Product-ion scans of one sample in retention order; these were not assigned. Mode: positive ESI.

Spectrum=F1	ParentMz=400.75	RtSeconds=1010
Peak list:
142.9353 : 66 | 164.9185 : 140 | 180.8924 : 65 | 186.9060 : 59 | 241.0652 : 59 | 248.0483 : 93 | 249.0553 : 58 | 267.0457 : 121
268.0515 : 999 | 269.0568 : 548 | 270.0594 : 86 | 283.2603 : 669 | 284.2630 : 146 | 311.2953 : 67 | 327.0745 : 60 | 383.1829 : 122
391.2795 : 105 | 394.3260 : 205 | 395.3246 : 69 | 398.0983 : 519 | 399.0961 : 87 | 399.1550 : 59 | 399.1774 : 78

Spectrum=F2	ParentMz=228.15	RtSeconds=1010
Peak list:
55.0533 : 885 | 57.0671 : 691 | 57.0692 : 732 | 57.0734 : 442 | 58.0629 : 394 | 58.0661 : 480 | 67.0541 : 526 | 77.0355 : 819
77.0380 : 766 | 79.0520 : 746 | 81.0679 : 417 | 83.0466 : 456 | 83.0491 : 393 | 91.0523 : 685 | 91.0577 : 423 | 93.0673 : 999
93.0700 : 880 | 95.0824 : 501 | 95.0851 : 535 | 105.0683 : 647 | 107.0445 : 444 | 107.0474 : 435 | 111.0419 : 462 | 119.0832 : 393
120.0534 : 427 | 121.0661 : 402 | 215.1230 : 405 | 215.1271 : 433

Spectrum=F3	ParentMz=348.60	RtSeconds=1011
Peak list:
57.0713 : 75 | 98.9817 : 124 | 128.0451 : 120 | 128.0498 : 80 | 156.0435 : 78 | 164.9166 : 149 | 164.9220 : 83 | 164.9274 : 121
192.0945 : 165 | 192.1022 : 170 | 203.0466 : 154 | 203.0506 : 146 | 210.1102 : 999 | 211.1104 : 105 | 310.3448 : 100 | 326.9626 : 90
327.0769 : 136 | 328.3501 : 106 | 328.3551 : 104 | 328.3628 : 114 | 328.3679 : 76 | 328.9634 : 95 | 330.3372 : 78 | 334.2319 : 103
335.2155 : 75 | 335.2207 : 89 | 341.0935 : 76 | 344.3472 : 86

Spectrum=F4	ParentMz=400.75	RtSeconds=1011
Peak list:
142.9336 : 76 | 164.9148 : 117 | 164.9202 : 167 | 164.9274 : 89 | 267.0456 : 122 | 267.0502 : 99 | 268.0536 : 999 | 268.0697 : 135
269.0613 : 652 | 269.0659 : 552 | 269.0751 : 111 | 270.0593 : 80 | 270.0639 : 109 | 283.2602 : 558 | 283.2791 : 72 | 284.2676 : 154
327.0769 : 66 | 383.1800 : 165 | 383.1910 : 79 | 391.2904 : 66 | 394.3315 : 136 | 398.0981 : 366 | 398.1065 : 322 | 398.1122 : 230
399.0931 : 67 | 399.1015 : 134 | 399.1127 : 110 | 399.1632 : 66

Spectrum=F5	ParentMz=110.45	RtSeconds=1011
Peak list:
51.0219 : 54 | 53.0379 : 41 | 55.0533 : 134 | 56.0483 : 24 | 57.0310 : 21 | 57.0331 : 22 | 57.0692 : 25 | 58.0640 : 999
59.0717 : 276 | 62.9273 : 310 | 62.9618 : 27 | 64.9262 : 73 | 65.0371 : 110 | 66.0326 : 53 | 67.0529 : 95 | 69.0435 : 38
69.0668 : 34 | 77.0355 : 104 | 79.0520 : 81 | 80.0474 : 27 | 80.9719 : 142 | 86.0944 : 24 | 91.0523 : 122 | 93.0429 : 114
95.0837 : 22 | 98.9845 : 24 | 103.9532 : 43 | 103.9561 : 31

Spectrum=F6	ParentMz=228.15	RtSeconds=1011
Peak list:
55.0523 : 822 | 57.0671 : 874 | 57.0692 : 880 | 58.0640 : 499 | 69.0668 : 389 | 77.0368 : 877 | 77.0405 : 477 | 79.0520 : 698
81.0679 : 644 | 83.0453 : 431 | 83.0479 : 397 | 91.0510 : 799 | 91.0536 : 609 | 93.0673 : 999 | 93.0700 : 961 | 95.0837 : 478
105.0668 : 434 | 107.0489 : 404 | 111.0389 : 457 | 119.0832 : 641 | 121.0630 : 410 | 133.0977 : 402 | 155.0683 : 410 | 165.0500 : 392
215.1189 : 440 | 215.1251 : 532 | 224.1244 : 393 | 224.1286 : 426

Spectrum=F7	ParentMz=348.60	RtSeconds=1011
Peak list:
57.0671 : 149 | 98.9803 : 289 | 128.0498 : 182 | 156.0400 : 155 | 156.0470 : 159 | 164.9184 : 229 | 185.0394 : 123 | 186.9136 : 101
192.1003 : 330 | 203.0466 : 236 | 210.1061 : 999 | 211.1125 : 154 | 326.9601 : 158 | 326.9702 : 134 | 327.0794 : 244 | 328.0830 : 111
328.3551 : 154 | 330.3372 : 178 | 331.2129 : 122 | 334.2293 : 119 | 341.0909 : 220

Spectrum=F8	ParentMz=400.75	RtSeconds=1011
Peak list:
142.9353 : 46 | 164.9166 : 154 | 233.0509 : 40 | 234.0571 : 47 | 241.0629 : 40 | 248.0482 : 82 | 267.0525 : 83 | 268.0536 : 999
269.0567 : 616 | 269.0728 : 120 | 270.0639 : 74 | 283.2602 : 432 | 284.2652 : 101 | 327.0819 : 67 | 372.3429 : 37 | 377.0820 : 37
378.0886 : 38 | 383.1800 : 207 | 391.2960 : 94 | 394.3259 : 91 | 395.3300 : 37 | 398.0981 : 317 | 399.0903 : 56 | 399.1099 : 64
399.1828 : 68

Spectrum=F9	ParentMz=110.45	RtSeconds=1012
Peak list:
51.0219 : 68 | 51.0249 : 28 | 53.0369 : 37 | 53.0389 : 28 | 55.0523 : 149 | 57.0311 : 28 | 57.0671 : 34 | 58.0640 : 999
59.0718 : 292 | 62.9284 : 302 | 62.9619 : 28 | 64.9251 : 93 | 65.0360 : 107 | 66.0327 : 56 | 67.0507 : 74 | 69.0424 : 35
69.0669 : 37 | 69.0704 : 32 | 70.0633 : 34 | 77.0381 : 122 | 79.0533 : 70 | 80.0462 : 27 | 80.9720 : 119 | 91.0510 : 140
93.0416 : 99 | 93.0443 : 87 | 103.9547 : 34 | 108.0666 : 31

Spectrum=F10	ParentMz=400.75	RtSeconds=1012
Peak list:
142.9354 : 64 | 164.9222 : 114 | 180.8963 : 45 | 234.0595 : 43 | 240.0616 : 44 | 247.0413 : 46 | 248.0484 : 77 | 267.0505 : 89
268.0539 : 999 | 268.0746 : 45 | 269.0592 : 717 | 270.0618 : 110 | 283.2652 : 370 | 284.2655 : 93 | 373.2757 : 46 | 378.0944 : 56
383.1831 : 152 | 391.2880 : 71 | 392.3050 : 45 | 394.3262 : 90 | 398.0957 : 405 | 399.1019 : 82 | 399.1608 : 65

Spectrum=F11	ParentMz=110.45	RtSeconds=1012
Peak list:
51.0219 : 66 | 51.0249 : 47 | 53.0369 : 33 | 55.0159 : 35 | 55.0523 : 175 | 58.0640 : 999 | 59.0718 : 267 | 62.9273 : 337
62.9607 : 49 | 64.9263 : 102 | 65.0360 : 93 | 65.0383 : 114 | 66.0304 : 39 | 66.0327 : 62 | 66.0350 : 42 | 67.0518 : 114
69.0424 : 47 | 69.0692 : 49 | 77.0368 : 165 | 79.0521 : 104 | 79.0558 : 66 | 80.9720 : 163 | 91.0537 : 148 | 91.0577 : 35
93.0430 : 122 | 93.0457 : 88 | 103.9533 : 43 | 103.9562 : 32

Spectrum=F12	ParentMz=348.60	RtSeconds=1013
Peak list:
98.9832 : 217 | 109.1008 : 75 | 128.0468 : 203 | 152.0607 : 98 | 156.0419 : 135 | 164.9150 : 170 | 185.0434 : 78 | 192.1005 : 243
194.1117 : 75 | 203.0527 : 154 | 210.1103 : 999 | 211.1086 : 165 | 326.9604 : 80 | 326.9706 : 81 | 327.0721 : 190 | 328.0782 : 92
328.3580 : 190 | 330.3375 : 126 | 334.2296 : 75 | 341.0860 : 199 | 342.0953 : 89

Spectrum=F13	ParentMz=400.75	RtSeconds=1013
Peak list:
142.9337 : 107 | 164.9186 : 152 | 234.0573 : 69 | 248.0462 : 88 | 249.0554 : 83 | 267.0413 : 99 | 268.0516 : 999 | 269.0592 : 747
270.0549 : 80 | 283.2652 : 407 | 284.2679 : 130 | 372.3487 : 59 | 377.0933 : 71 | 383.1831 : 205 | 391.2825 : 68 | 391.2964 : 127
392.3134 : 79 | 394.3123 : 71 | 398.1013 : 436 | 399.0991 : 87 | 399.1552 : 105 | 399.1804 : 96

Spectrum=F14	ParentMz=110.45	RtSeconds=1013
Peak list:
51.0209 : 60 | 51.0229 : 65 | 55.0179 : 28 | 55.0533 : 113 | 57.0692 : 31 | 58.0640 : 999 | 59.0717 : 254 | 62.9273 : 295
62.9607 : 34 | 64.9251 : 84 | 65.0371 : 92 | 66.0303 : 28 | 66.0326 : 62 | 66.0349 : 34 | 67.0529 : 78 | 69.0424 : 27
69.0657 : 27 | 77.0380 : 111 | 79.0533 : 89 | 80.0474 : 27 | 80.9707 : 99 | 80.9732 : 105 | 91.0537 : 120 | 93.0429 : 114
96.0788 : 28 | 103.9504 : 29 | 103.9532 : 34 | 108.0666 : 36

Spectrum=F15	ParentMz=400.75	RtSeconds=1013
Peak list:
142.9370 : 135 | 164.9203 : 249 | 180.8981 : 65 | 248.0527 : 86 | 249.0509 : 71 | 267.0457 : 150 | 268.0560 : 999 | 269.0568 : 610
270.0594 : 105 | 283.2650 : 570 | 284.2677 : 171 | 327.0744 : 87 | 383.1911 : 293 | 384.1783 : 155 | 385.1805 : 79 | 385.2356 : 78
391.2933 : 94 | 392.3020 : 81 | 394.3316 : 190 | 398.0983 : 458 | 399.1100 : 90 | 399.1605 : 132 | 399.1858 : 94

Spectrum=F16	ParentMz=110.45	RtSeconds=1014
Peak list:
51.0209 : 63 | 51.0229 : 41 | 53.0358 : 38 | 55.0523 : 129 | 58.0640 : 999 | 59.0706 : 271 | 59.0728 : 225 | 62.9273 : 321
62.9295 : 259 | 62.9607 : 32 | 62.9629 : 38 | 64.9262 : 91 | 65.0383 : 109 | 66.0326 : 50 | 67.0518 : 93 | 69.0424 : 50
69.0668 : 33 | 70.0621 : 29 | 77.0380 : 136 | 79.0533 : 67 | 79.0558 : 77 | 80.0487 : 29 | 80.9719 : 130 | 86.0945 : 37
91.0523 : 121 | 91.0550 : 89 | 93.0429 : 115 | 103.9532 : 38

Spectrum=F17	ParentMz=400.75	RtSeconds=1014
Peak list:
142.9353 : 212 | 164.9185 : 312 | 180.8905 : 139 | 233.0510 : 107 | 248.0483 : 92 | 267.0480 : 155 | 268.0537 : 999 | 269.0614 : 824
270.0640 : 114 | 283.2603 : 795 | 284.2653 : 205 | 327.0770 : 136 | 372.3484 : 99 | 383.1829 : 426 | 384.1838 : 91 | 385.1888 : 94
385.2246 : 95 | 391.2878 : 167 | 392.3187 : 185 | 394.3372 : 149 | 398.1039 : 564 | 399.1044 : 102 | 399.1577 : 177

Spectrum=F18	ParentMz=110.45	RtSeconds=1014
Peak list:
51.0209 : 75 | 51.0229 : 41 | 55.0523 : 124 | 57.0681 : 28 | 58.0640 : 999 | 59.0674 : 46 | 59.0706 : 230 | 59.0728 : 218
62.9273 : 273 | 62.9607 : 35 | 64.9239 : 69 | 64.9262 : 67 | 65.0371 : 110 | 66.0326 : 42 | 67.0506 : 56 | 67.0529 : 67
69.0447 : 32 | 70.0620 : 31 | 77.0368 : 111 | 79.0508 : 60 | 79.0532 : 69 | 80.9707 : 105 | 80.9732 : 117 | 91.0510 : 93
91.0536 : 94 | 93.0443 : 110 | 98.9831 : 30 | 103.9518 : 32

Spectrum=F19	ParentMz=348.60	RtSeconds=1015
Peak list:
98.9817 : 164 | 98.9845 : 188 | 128.0451 : 183 | 128.0482 : 266 | 128.0530 : 173 | 152.0588 : 167 | 153.0679 : 123 | 156.0417 : 170
156.0453 : 208 | 156.0488 : 160 | 164.9184 : 226 | 164.9220 : 158 | 185.0394 : 130 | 192.0964 : 252 | 192.1003 : 296 | 192.1042 : 133
203.0506 : 219 | 203.0566 : 152 | 210.1081 : 999 | 211.1105 : 203 | 326.9677 : 161 | 326.9728 : 170 | 327.0667 : 159 | 327.0769 : 210
327.0820 : 202 | 341.0909 : 444 | 341.0987 : 481 | 342.0924 : 153

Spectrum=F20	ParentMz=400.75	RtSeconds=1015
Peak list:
142.9353 : 349 | 164.9184 : 390 | 180.8905 : 117 | 186.9079 : 156 | 248.0416 : 110 | 267.0502 : 157 | 268.0560 : 999 | 269.0613 : 717
270.0616 : 122 | 283.2626 : 970 | 284.2605 : 291 | 284.2700 : 194 | 327.0744 : 109 | 372.3456 : 155 | 383.1800 : 677 | 384.1837 : 166
385.1887 : 108 | 391.3016 : 183 | 392.3158 : 256 | 393.3146 : 114 | 394.3287 : 164 | 398.0982 : 538 | 399.1015 : 109 | 399.1548 : 266
399.1717 : 236

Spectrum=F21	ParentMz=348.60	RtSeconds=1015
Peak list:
91.0523 : 156 | 98.9817 : 380 | 98.9845 : 213 | 105.0697 : 139 | 128.0451 : 171 | 128.0514 : 141 | 152.0588 : 283 | 152.0623 : 340
153.0662 : 138 | 156.0417 : 194 | 156.0453 : 157 | 164.9166 : 180 | 164.9238 : 256 | 192.0964 : 281 | 192.0984 : 281 | 203.0486 : 241
203.0546 : 144 | 210.1081 : 999 | 211.1145 : 139 | 215.0242 : 137 | 229.0394 : 295 | 326.9652 : 148 | 327.0744 : 253 | 327.0794 : 201
328.3475 : 172 | 341.0831 : 248 | 341.0883 : 325 | 341.0961 : 678

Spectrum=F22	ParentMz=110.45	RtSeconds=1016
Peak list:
51.0199 : 35 | 51.0219 : 50 | 51.0239 : 31 | 53.0368 : 43 | 55.0533 : 130 | 57.0321 : 28 | 57.0681 : 33 | 58.0640 : 999
59.0728 : 256 | 62.9273 : 357 | 62.9607 : 28 | 64.9251 : 98 | 65.0371 : 111 | 66.0326 : 60 | 67.0529 : 107 | 69.0412 : 54
69.0657 : 43 | 69.0680 : 39 | 77.0368 : 117 | 79.0520 : 104 | 79.0545 : 66 | 80.9706 : 107 | 80.9732 : 110 | 91.0523 : 126
91.0563 : 55 | 93.0429 : 140 | 95.0837 : 40 | 103.9532 : 35

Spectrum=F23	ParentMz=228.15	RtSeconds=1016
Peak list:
55.0523 : 781 | 57.0660 : 562 | 57.0681 : 883 | 67.0529 : 519 | 69.0692 : 378 | 77.0355 : 946 | 77.0392 : 654 | 79.0495 : 381
79.0520 : 665 | 79.0545 : 489 | 81.0679 : 531 | 81.0705 : 469 | 83.0479 : 493 | 91.0523 : 692 | 93.0686 : 999 | 93.0713 : 673
95.0837 : 528 | 105.0668 : 386 | 105.0697 : 521 | 107.0474 : 595 | 111.0419 : 456 | 119.0450 : 687 | 120.0518 : 388 | 121.0614 : 445
155.0700 : 510 | 165.0537 : 429 | 215.1251 : 679 | 226.0959 : 380

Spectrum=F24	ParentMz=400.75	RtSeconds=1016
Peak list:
73.0448 : 92 | 142.9370 : 285 | 164.9202 : 328 | 180.8961 : 90 | 268.0537 : 420 | 269.0613 : 262 | 283.2602 : 999 | 284.2676 : 239
306.8456 : 96 | 327.0794 : 91 | 372.3483 : 111 | 373.2672 : 124 | 383.1800 : 497 | 384.1864 : 131 | 385.2272 : 113 | 391.2932 : 117
392.3102 : 199 | 394.3231 : 109 | 398.1038 : 149 | 399.1015 : 106 | 399.1604 : 160 | 399.1772 : 182

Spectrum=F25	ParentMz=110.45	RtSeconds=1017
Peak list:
51.0209 : 52 | 55.0533 : 125 | 57.0321 : 30 | 58.0640 : 999 | 59.0717 : 282 | 62.9273 : 289 | 62.9596 : 42 | 62.9640 : 49
64.9251 : 75 | 64.9273 : 66 | 65.0371 : 100 | 66.0315 : 50 | 66.0338 : 55 | 67.0529 : 93 | 69.0412 : 32 | 69.0435 : 48
69.0680 : 49 | 69.0703 : 41 | 70.0632 : 32 | 77.0380 : 116 | 77.0405 : 53 | 79.0520 : 79 | 79.0557 : 55 | 80.9706 : 107
86.0944 : 34 | 91.0523 : 90 | 93.0429 : 115 | 103.9532 : 46

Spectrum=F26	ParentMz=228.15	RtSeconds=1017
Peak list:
55.0523 : 795 | 55.0554 : 716 | 57.0671 : 628 | 57.0692 : 741 | 58.0629 : 559 | 67.0529 : 612 | 77.0368 : 812 | 77.0392 : 723
79.0520 : 710 | 81.0679 : 530 | 83.0466 : 391 | 91.0523 : 999 | 93.0673 : 996 | 93.0727 : 368 | 98.9803 : 381 | 105.0683 : 480
107.0460 : 605 | 107.0823 : 435 | 109.0964 : 452 | 111.0404 : 477 | 111.0434 : 544 | 119.0817 : 391 | 120.0503 : 502 | 155.0630 : 462
155.0683 : 555 | 155.0718 : 372 | 215.1272 : 584 | 224.1265 : 383

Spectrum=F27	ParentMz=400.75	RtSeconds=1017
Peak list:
142.9353 : 198 | 164.9184 : 284 | 180.8924 : 130 | 186.9117 : 123 | 268.0560 : 280 | 269.0613 : 166 | 283.2649 : 999 | 284.2652 : 313
306.8529 : 107 | 326.9652 : 133 | 327.0794 : 154 | 372.3483 : 104 | 373.2699 : 134 | 379.2441 : 120 | 383.1855 : 474 | 384.1947 : 131
385.1776 : 110 | 385.2383 : 184 | 391.2849 : 113 | 392.3158 : 175 | 394.3315 : 221 | 398.1038 : 133 | 399.1576 : 159 | 399.1745 : 148

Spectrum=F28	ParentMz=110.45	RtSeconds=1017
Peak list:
51.0219 : 88 | 51.0239 : 38 | 55.0158 : 41 | 55.0523 : 142 | 57.0692 : 40 | 58.0640 : 999 | 59.0717 : 341 | 62.9284 : 365
62.9618 : 45 | 64.9251 : 90 | 65.0371 : 119 | 66.0326 : 64 | 67.0529 : 93 | 69.0412 : 39 | 69.0435 : 59 | 69.0458 : 43
69.0657 : 35 | 69.0692 : 45 | 77.0380 : 120 | 79.0520 : 84 | 79.0545 : 65 | 80.0461 : 35 | 80.9707 : 113 | 80.9732 : 121
91.0510 : 127 | 93.0429 : 145 | 93.0456 : 69 | 103.9546 : 38

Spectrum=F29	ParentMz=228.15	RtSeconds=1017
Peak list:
55.0523 : 920 | 57.0681 : 824 | 58.0619 : 539 | 58.0640 : 591 | 67.0506 : 417 | 67.0541 : 368 | 69.0680 : 429 | 77.0368 : 918
77.0392 : 562 | 79.0495 : 341 | 79.0532 : 683 | 79.0557 : 344 | 81.0667 : 440 | 81.0692 : 514 | 91.0483 : 338 | 91.0536 : 839
93.0673 : 999 | 95.0851 : 388 | 105.0669 : 556 | 107.0460 : 476 | 107.0489 : 345 | 111.0404 : 431 | 119.0802 : 350 | 142.0756 : 365
155.0648 : 392 | 155.0683 : 471 | 165.0537 : 413 | 224.1223 : 486

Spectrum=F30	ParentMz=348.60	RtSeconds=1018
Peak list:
73.0460 : 192 | 98.9775 : 107 | 98.9817 : 271 | 98.9845 : 176 | 105.0697 : 105 | 152.0605 : 155 | 156.0417 : 101 | 156.0453 : 114
164.9166 : 238 | 164.9220 : 199 | 164.9256 : 99 | 192.1003 : 193 | 203.0466 : 158 | 203.0526 : 136 | 210.1061 : 999 | 210.1142 : 565
211.1125 : 125 | 326.9677 : 106 | 327.0718 : 140 | 327.0820 : 177 | 327.0896 : 124 | 328.3577 : 103 | 331.2130 : 195 | 334.2293 : 109
341.0831 : 190 | 341.0883 : 289 | 341.0935 : 302 | 341.1013 : 172

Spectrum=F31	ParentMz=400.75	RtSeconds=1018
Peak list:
142.9370 : 117 | 164.9220 : 251 | 180.8905 : 176 | 180.8999 : 124 | 186.9098 : 140 | 268.0491 : 238 | 269.0567 : 123 | 283.2650 : 999
284.2700 : 204 | 306.8554 : 86 | 311.2928 : 113 | 327.0769 : 127 | 372.3484 : 113 | 373.2591 : 83 | 373.2835 : 98 | 383.1828 : 275
384.1865 : 81 | 385.1721 : 145 | 385.2328 : 103 | 391.2849 : 117 | 392.3019 : 126 | 392.3130 : 99 | 393.3147 : 133 | 394.3259 : 120
398.0954 : 80 | 398.2271 : 90 | 399.1689 : 119 | 399.1857 : 150

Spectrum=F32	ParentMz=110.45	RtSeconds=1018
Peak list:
51.0209 : 61 | 55.0533 : 134 | 56.0473 : 27 | 57.0681 : 29 | 57.0703 : 28 | 58.0640 : 999 | 59.0717 : 293 | 62.9273 : 348
62.9618 : 27 | 64.9262 : 68 | 65.0371 : 133 | 66.0315 : 45 | 66.0349 : 30 | 67.0529 : 113 | 69.0400 : 27 | 69.0435 : 44
69.0680 : 39 | 77.0368 : 127 | 79.0532 : 64 | 80.0499 : 31 | 80.9719 : 118 | 91.0536 : 128 | 93.0429 : 138 | 96.0788 : 27
98.9831 : 39 | 103.9532 : 44 | 103.9561 : 35 | 105.0654 : 25

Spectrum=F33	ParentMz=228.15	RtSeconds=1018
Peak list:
55.0533 : 999 | 57.0692 : 809 | 67.0529 : 380 | 69.0657 : 360 | 77.0355 : 959 | 79.0508 : 562 | 79.0545 : 485 | 81.0680 : 705
91.0523 : 719 | 93.0686 : 903 | 93.0727 : 397 | 95.0810 : 362 | 95.0837 : 555 | 98.9817 : 403 | 105.0683 : 511 | 107.0445 : 346
107.0489 : 388 | 109.0978 : 351 | 111.0404 : 479 | 119.0465 : 416 | 119.0833 : 438 | 120.0518 : 420 | 121.0599 : 379 | 129.0669 : 383
155.0665 : 440 | 165.0573 : 387 | 215.1210 : 345 | 215.1251 : 457

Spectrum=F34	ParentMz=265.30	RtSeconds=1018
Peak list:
57.0681 : 48 | 129.0685 : 70 | 143.0847 : 34 | 157.0992 : 173 | 158.1002 : 31 | 175.1090 : 32 | 183.1139 : 91 | 183.1177 : 86
185.0910 : 70 | 185.0948 : 94 | 198.1378 : 93 | 198.1417 : 99 | 198.1476 : 30 | 211.1023 : 91 | 211.1105 : 284 | 212.1111 : 42
212.1172 : 32 | 213.1612 : 87 | 226.1339 : 500 | 227.1377 : 67 | 227.1419 : 92 | 241.1589 : 999 | 242.1583 : 168 | 242.1627 : 164
256.2624 : 45 | 256.2669 : 44 | 259.1673 : 282 | 260.1739 : 47

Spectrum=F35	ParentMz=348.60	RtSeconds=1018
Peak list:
57.0692 : 98 | 73.0460 : 87 | 98.9803 : 284 | 98.9831 : 333 | 98.9859 : 182 | 128.0467 : 93 | 153.0662 : 93 | 156.0453 : 92
164.9130 : 99 | 164.9166 : 175 | 164.9238 : 136 | 164.9274 : 161 | 186.9098 : 87 | 192.0964 : 209 | 192.1003 : 123 | 203.0486 : 170
203.0546 : 88 | 210.1061 : 999 | 210.1102 : 796 | 326.9601 : 99 | 327.0744 : 184 | 327.0820 : 96 | 328.0805 : 96 | 330.3245 : 149
330.3321 : 105 | 330.3372 : 138 | 341.0935 : 287 | 341.1065 : 93

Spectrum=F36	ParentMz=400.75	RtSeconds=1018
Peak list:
73.0448 : 117 | 142.9386 : 100 | 164.9184 : 323 | 164.9220 : 310 | 164.9274 : 225 | 268.0560 : 114 | 283.2626 : 999 | 283.2720 : 484
284.2581 : 186 | 284.2629 : 232 | 284.2676 : 180 | 327.0693 : 120 | 327.0744 : 162 | 327.0794 : 110 | 372.3402 : 97 | 373.2672 : 99
375.2633 : 138 | 383.1718 : 165 | 383.1773 : 189 | 383.1855 : 184 | 391.2960 : 98 | 392.3103 : 107 | 392.3186 : 104 | 394.3259 : 104
394.3343 : 108 | 399.1520 : 137 | 399.1773 : 150 | 399.1829 : 152

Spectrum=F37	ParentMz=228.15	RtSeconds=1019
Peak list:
55.0533 : 971 | 57.0692 : 839 | 67.0529 : 598 | 71.0809 : 403 | 77.0343 : 604 | 77.0368 : 759 | 79.0520 : 885 | 81.0705 : 450
83.0466 : 443 | 91.0523 : 736 | 93.0686 : 999 | 93.0767 : 514 | 95.0810 : 393 | 95.0851 : 513 | 105.0654 : 447 | 105.0683 : 659
105.0726 : 415 | 107.0460 : 703 | 107.0503 : 390 | 111.0419 : 474 | 119.0465 : 446 | 119.0817 : 483 | 119.0863 : 390 | 120.0534 : 404
121.0599 : 480 | 155.0700 : 446 | 165.0518 : 498 | 215.1271 : 469

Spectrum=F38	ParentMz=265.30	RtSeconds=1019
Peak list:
57.0671 : 36 | 57.0692 : 36 | 129.0669 : 62 | 129.0701 : 64 | 142.0772 : 34 | 157.0992 : 142 | 175.1108 : 34 | 183.1138 : 106
183.1176 : 70 | 185.0890 : 43 | 185.0928 : 101 | 185.0967 : 68 | 198.1338 : 53 | 198.1397 : 106 | 198.1437 : 84 | 211.1104 : 214
211.1247 : 34 | 213.1612 : 62 | 226.1338 : 464 | 227.1334 : 47 | 227.1376 : 92 | 241.1588 : 999 | 242.1626 : 155 | 242.1736 : 35
256.2646 : 81 | 259.1650 : 243 | 259.1695 : 271 | 260.1739 : 44

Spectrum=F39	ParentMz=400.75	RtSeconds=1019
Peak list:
142.9369 : 97 | 164.9202 : 411 | 180.8942 : 154 | 186.9078 : 131 | 268.0559 : 87 | 283.2602 : 999 | 284.2652 : 188 | 285.2625 : 103
324.3230 : 87 | 327.0794 : 159 | 372.3564 : 83 | 373.2698 : 169 | 379.2441 : 87 | 383.1855 : 179 | 385.1693 : 119 | 385.2327 : 98
391.2876 : 158 | 392.3157 : 105 | 394.3286 : 134 | 395.2351 : 84 | 399.1772 : 168

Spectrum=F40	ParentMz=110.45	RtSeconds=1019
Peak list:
51.0219 : 68 | 53.0378 : 35 | 55.0522 : 132 | 55.0575 : 33 | 57.0321 : 31 | 57.0681 : 29 | 58.0640 : 999 | 59.0717 : 234
62.9284 : 337 | 62.9607 : 45 | 64.9239 : 57 | 64.9262 : 85 | 64.9285 : 42 | 65.0360 : 96 | 66.0337 : 62 | 67.0529 : 77
69.0423 : 62 | 69.0458 : 29 | 69.0657 : 29 | 69.0692 : 31 | 77.0380 : 101 | 79.0532 : 83 | 80.9719 : 129 | 91.0523 : 132
91.0563 : 74 | 93.0388 : 51 | 93.0429 : 113 | 103.9546 : 28

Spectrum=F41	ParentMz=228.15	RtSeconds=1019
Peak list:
55.0522 : 999 | 57.0692 : 735 | 58.0640 : 582 | 67.0506 : 337 | 69.0680 : 350 | 77.0368 : 979 | 79.0520 : 498 | 81.0692 : 472
83.0479 : 613 | 91.0523 : 804 | 91.0550 : 631 | 93.0673 : 917 | 95.0865 : 371 | 105.0654 : 469 | 105.0683 : 487 | 107.0474 : 507
107.0852 : 528 | 109.0978 : 391 | 111.0404 : 364 | 111.0463 : 354 | 119.0848 : 421 | 120.0534 : 409 | 121.0630 : 492 | 129.0637 : 339
145.1017 : 359 | 155.0683 : 428 | 155.0717 : 363 | 215.1230 : 535

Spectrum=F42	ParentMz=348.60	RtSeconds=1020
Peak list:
73.0460 : 113 | 98.9803 : 246 | 98.9831 : 285 | 109.0993 : 118 | 164.9184 : 269 | 164.9256 : 127 | 186.9059 : 111 | 186.9136 : 113
192.0906 : 129 | 192.0945 : 161 | 192.0983 : 291 | 203.0485 : 179 | 203.0545 : 158 | 203.0585 : 123 | 210.1061 : 999 | 210.1101 : 896
211.1084 : 206 | 324.3280 : 211 | 326.9575 : 150 | 326.9651 : 152 | 327.0717 : 206 | 327.0794 : 218 | 330.3346 : 233 | 337.2387 : 112
337.2439 : 118 | 341.0909 : 196 | 341.0960 : 164 | 341.1012 : 111

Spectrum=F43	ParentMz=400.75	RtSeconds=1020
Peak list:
57.0671 : 98 | 164.9202 : 388 | 180.8905 : 151 | 184.8828 : 105 | 186.9078 : 95 | 186.9155 : 101 | 283.2602 : 999 | 284.2675 : 225
326.9677 : 93 | 327.0743 : 147 | 354.3304 : 93 | 373.2726 : 130 | 383.1827 : 172 | 385.1748 : 127 | 385.2216 : 96 | 391.2821 : 90
392.3130 : 120 | 393.3007 : 117 | 394.3231 : 157 | 398.2242 : 114 | 399.1660 : 124 | 399.1856 : 159

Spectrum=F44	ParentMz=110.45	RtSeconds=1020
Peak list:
51.0209 : 65 | 53.0379 : 32 | 55.0179 : 41 | 55.0533 : 113 | 55.0564 : 53 | 56.0473 : 43 | 56.0494 : 33 | 57.0682 : 34
58.0640 : 999 | 59.0717 : 293 | 62.9273 : 315 | 62.9596 : 37 | 64.9251 : 74 | 65.0394 : 105 | 66.0315 : 43 | 67.0506 : 62
67.0529 : 89 | 69.0424 : 53 | 77.0356 : 94 | 77.0380 : 106 | 77.0405 : 37 | 79.0520 : 72 | 80.9719 : 116 | 91.0523 : 112
93.0416 : 133 | 93.0456 : 125 | 96.0760 : 34 | 103.9532 : 38

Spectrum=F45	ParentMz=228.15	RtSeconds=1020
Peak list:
55.0523 : 694 | 55.0544 : 638 | 57.0671 : 653 | 57.0692 : 489 | 58.0640 : 455 | 67.0529 : 531 | 77.0356 : 722 | 77.0393 : 689
79.0508 : 338 | 79.0533 : 502 | 81.0667 : 692 | 81.0692 : 485 | 91.0523 : 650 | 91.0550 : 571 | 93.0673 : 964 | 93.0700 : 999
95.0824 : 393 | 105.0698 : 503 | 107.0475 : 334 | 107.0823 : 381 | 111.0405 : 344 | 111.0434 : 346 | 119.0802 : 353 | 131.0827 : 418
155.0666 : 430 | 155.0841 : 324 | 215.1211 : 478 | 215.1272 : 397

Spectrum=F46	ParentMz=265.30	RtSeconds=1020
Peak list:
57.0682 : 83 | 95.0838 : 33 | 105.0669 : 34 | 119.0833 : 32 | 129.0670 : 100 | 142.0740 : 51 | 143.0831 : 33 | 157.0993 : 196
175.1091 : 41 | 183.1139 : 91 | 185.0968 : 104 | 198.1398 : 111 | 211.1105 : 253 | 212.1132 : 83 | 213.1654 : 82 | 226.1360 : 423
227.1335 : 73 | 228.1396 : 35 | 241.1568 : 999 | 242.1628 : 155 | 256.2625 : 90 | 256.3007 : 50 | 259.1719 : 291 | 260.1718 : 69

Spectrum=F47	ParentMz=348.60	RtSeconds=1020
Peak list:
73.0448 : 148 | 98.9804 : 340 | 98.9832 : 332 | 98.9859 : 244 | 164.9167 : 262 | 164.9239 : 177 | 186.9060 : 137 | 192.0946 : 171
192.1004 : 216 | 192.1043 : 126 | 203.0446 : 126 | 203.0507 : 182 | 203.0567 : 140 | 210.1062 : 923 | 210.1102 : 999 | 211.1085 : 148
211.1126 : 198 | 266.9953 : 101 | 266.9999 : 113 | 326.9602 : 132 | 327.0719 : 153 | 327.0821 : 141 | 330.3297 : 198 | 335.2157 : 102
336.2497 : 106 | 341.0807 : 126 | 341.0858 : 112 | 341.0936 : 161

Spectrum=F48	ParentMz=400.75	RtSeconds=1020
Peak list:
81.0680 : 144 | 142.9337 : 172 | 142.9370 : 153 | 164.9185 : 509 | 164.9239 : 288 | 164.9311 : 120 | 180.8905 : 125 | 186.9079 : 156
186.9137 : 163 | 283.2603 : 999 | 283.2674 : 485 | 283.2721 : 459 | 284.2630 : 329 | 284.2677 : 202 | 284.2748 : 180 | 373.2646 : 129
373.2728 : 186 | 383.1664 : 122 | 383.1774 : 131 | 383.1884 : 128 | 383.1967 : 173 | 385.1778 : 173 | 391.2851 : 131 | 391.2906 : 121
394.3260 : 125 | 394.3316 : 121 | 399.1774 : 135 | 399.1886 : 135

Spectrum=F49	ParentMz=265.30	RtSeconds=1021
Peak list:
57.0671 : 55 | 57.0692 : 57 | 129.0670 : 131 | 129.0702 : 79 | 157.0993 : 229 | 183.1101 : 81 | 183.1139 : 81 | 183.1177 : 94
185.0910 : 79 | 185.1006 : 59 | 198.1359 : 72 | 198.1418 : 62 | 211.1105 : 190 | 213.1633 : 73 | 226.1276 : 212 | 226.1339 : 381
227.1335 : 70 | 227.1378 : 87 | 227.1420 : 78 | 227.1462 : 57 | 241.1568 : 999 | 242.1584 : 180 | 242.1628 : 200 | 256.2558 : 55
256.2625 : 96 | 256.2670 : 90 | 259.1651 : 241 | 259.1719 : 229

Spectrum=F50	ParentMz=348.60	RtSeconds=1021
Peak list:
58.0640 : 104 | 98.9818 : 245 | 164.9185 : 266 | 164.9239 : 177 | 164.9275 : 108 | 185.0376 : 98 | 192.0926 : 107 | 192.0965 : 218
203.0487 : 246 | 203.0527 : 105 | 203.0607 : 107 | 210.1082 : 999 | 210.1143 : 387 | 211.1085 : 120 | 211.1126 : 118 | 296.2928 : 180
326.9628 : 115 | 326.9679 : 105 | 327.0669 : 93 | 327.0719 : 112 | 327.0770 : 163 | 327.0897 : 102 | 328.0704 : 90 | 328.0781 : 104
330.3348 : 109 | 330.3450 : 90 | 341.0858 : 100 | 341.0910 : 102

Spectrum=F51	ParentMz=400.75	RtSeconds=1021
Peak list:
57.0682 : 111 | 89.0621 : 80 | 164.9167 : 261 | 164.9203 : 256 | 164.9239 : 188 | 180.8905 : 80 | 180.8962 : 127 | 199.0716 : 90
283.2485 : 138 | 283.2627 : 999 | 284.2606 : 160 | 284.2677 : 145 | 284.2748 : 91 | 306.8481 : 78 | 327.0745 : 114 | 327.0796 : 84
372.3512 : 134 | 373.2673 : 89 | 383.1829 : 84 | 383.1884 : 86 | 383.3038 : 82 | 385.1640 : 78 | 385.2411 : 81 | 394.3260 : 120
394.3372 : 97 | 395.2661 : 104 | 399.1746 : 108 | 399.1858 : 102

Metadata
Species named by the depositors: Water
This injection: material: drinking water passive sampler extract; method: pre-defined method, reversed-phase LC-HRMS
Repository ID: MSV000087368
